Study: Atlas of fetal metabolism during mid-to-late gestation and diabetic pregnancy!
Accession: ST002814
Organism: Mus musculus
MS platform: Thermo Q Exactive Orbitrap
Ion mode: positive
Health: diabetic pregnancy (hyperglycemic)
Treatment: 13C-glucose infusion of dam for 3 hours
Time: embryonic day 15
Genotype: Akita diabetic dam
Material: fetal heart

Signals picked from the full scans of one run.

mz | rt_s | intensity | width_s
276.1955 | 629 | 1.1e5 | 522
277.1028 | 629 | 1.1e5 | 17
669.0789 | 629 | 5.3e4 | 20
212.0148 | 629 | 4.0e4 | 23
212.1787 | 629 | 3.7e4 | 27
634.1094 | 629 | 3.1e4 | 20
322.0766 | 629 | 2.8e4 | 20
134.9665 | 629 | 2.8e4 | 30
487.2129 | 629 | 2.3e4 | 17
176.0921 | 629 | 2.1e4 | 159
237.1959 | 629 | 2.0e4 | 550
195.0253 | 629 | 1.9e4 | 20
969.2234 | 629 | 1.8e4 | 13
401.2475 | 629 | 1.7e4 | 156
691.1357 | 629 | 1.6e4 | 17
654.1120 | 629 | 1.6e4 | 17
979.7114 | 629 | 1.5e4 | 13
349.1351 | 629 | 1.3e4 | 27
439.2106 | 629 | 1.3e4 | 34
537.0985 | 629 | 1.2e4 | 17
169.1335 | 629 | 1.1e4 | 457
692.1096 | 629 | 1.1e4 | 13
332.1851 | 629 | 1.0e4 | 168
173.0809 | 629 | 1.0e4 | 72
384.2205 | 629 | 9.6e3 | 111
238.1798 | 629 | 9.6e3 | 333
177.0547 | 629 | 8.4e3 | 104
202.1073 | 629 | 8.1e3 | 124
104.0825 | 629 | 8.1e3 | 138
189.1487 | 629 | 7.5e3 | 80
83.0610 | 629 | 7.3e3 | 30
221.0741 | 629 | 7.2e3 | 111
217.1795 | 629 | 7.2e3 | 338
167.1067 | 629 | 6.4e3 | 37
159.1240 | 629 | 6.4e3 | 65
153.0909 | 629 | 5.8e3 | 44
298.1872 | 632 | 8.9e4 | 17
212.0586 | 632 | 7.6e4 | 47
755.0928 | 632 | 3.0e4 | 23
556.1377 | 632 | 2.7e4 | 16
168.9897 | 632 | 2.3e4 | 20
211.0030 | 632 | 2.1e4 | 23
252.0293 | 632 | 1.2e4 | 20
218.1500 | 632 | 1.2e4 | 17
594.1169 | 632 | 1.1e4 | 13
212.3413 | 632 | 1.1e4 | 34
166.0975 | 632 | 9.9e3 | 212
232.9845 | 632 | 9.0e3 | 23
166.0863 | 632 | 8.8e3 | 153
184.1333 | 632 | 8.7e3 | 118
217.0068 | 632 | 8.2e3 | 20
226.1074 | 632 | 8.0e3 | 118
216.1596 | 632 | 7.6e3 | 135
242.1578 | 632 | 7.2e3 | 44
183.1016 | 632 | 7.2e3 | 332
220.1820 | 632 | 7.1e3 | 111
150.0761 | 632 | 6.9e3 | 20
118.0728 | 632 | 6.3e3 | 27
297.1595 | 632 | 6.2e3 | 47
150.0267 | 632 | 6.0e3 | 82
118.1005 | 632 | 5.7e3 | 148
263.0872 | 635 | 1.4e5 | 16
733.1080 | 635 | 1.3e5 | 20
388.1093 | 635 | 6.7e4 | 17
775.2117 | 635 | 5.8e4 | 31
248.0762 | 635 | 2.1e4 | 20
205.1296 | 635 | 1.9e4 | 24
245.0769 | 635 | 1.8e4 | 17
342.2019 | 635 | 1.7e4 | 88
79.0138 | 635 | 1.5e4 | 34
285.0692 | 635 | 1.4e4 | 17
271.2264 | 635 | 7.7e3 | 374
190.9717 | 635 | 7.1e3 | 16
236.1127 | 635 | 5.8e3 | 30
249.0715 | 639 | 6.3e4 | 20
271.0533 | 639 | 1.6e4 | 17
290.0720 | 639 | 8.2e3 | 17
243.1373 | 639 | 8.2e3 | 34
240.1707 | 639 | 8.0e3 | 34
142.9386 | 642 | 1.4e5 | 24
198.9434 | 642 | 3.1e4 | 31
260.0011 | 642 | 2.9e4 | 20
262.8877 | 642 | 2.8e4 | 17
257.9322 | 642 | 2.5e4 | 14
158.9125 | 642 | 2.3e4 | 20
212.1146 | 642 | 2.1e4 | 34
218.9750 | 642 | 2.0e4 | 24
212.0726 | 642 | 1.9e4 | 37
183.9652 | 642 | 1.8e4 | 17
277.0318 | 642 | 1.7e4 | 20
193.9883 | 642 | 1.6e4 | 24
294.0583 | 642 | 1.6e4 | 20
244.0234 | 642 | 1.5e4 | 17
397.1021 | 642 | 1.2e4 | 17
186.1123 | 642 | 8.0e3 | 371
506.9585 | 645 | 7.7e4 | 27
484.9753 | 645 | 7.0e4 | 27
164.9205 | 645 | 3.5e4 | 24
547.9715 | 645 | 2.3e4 | 27
262.8969 | 645 | 1.8e4 | 20
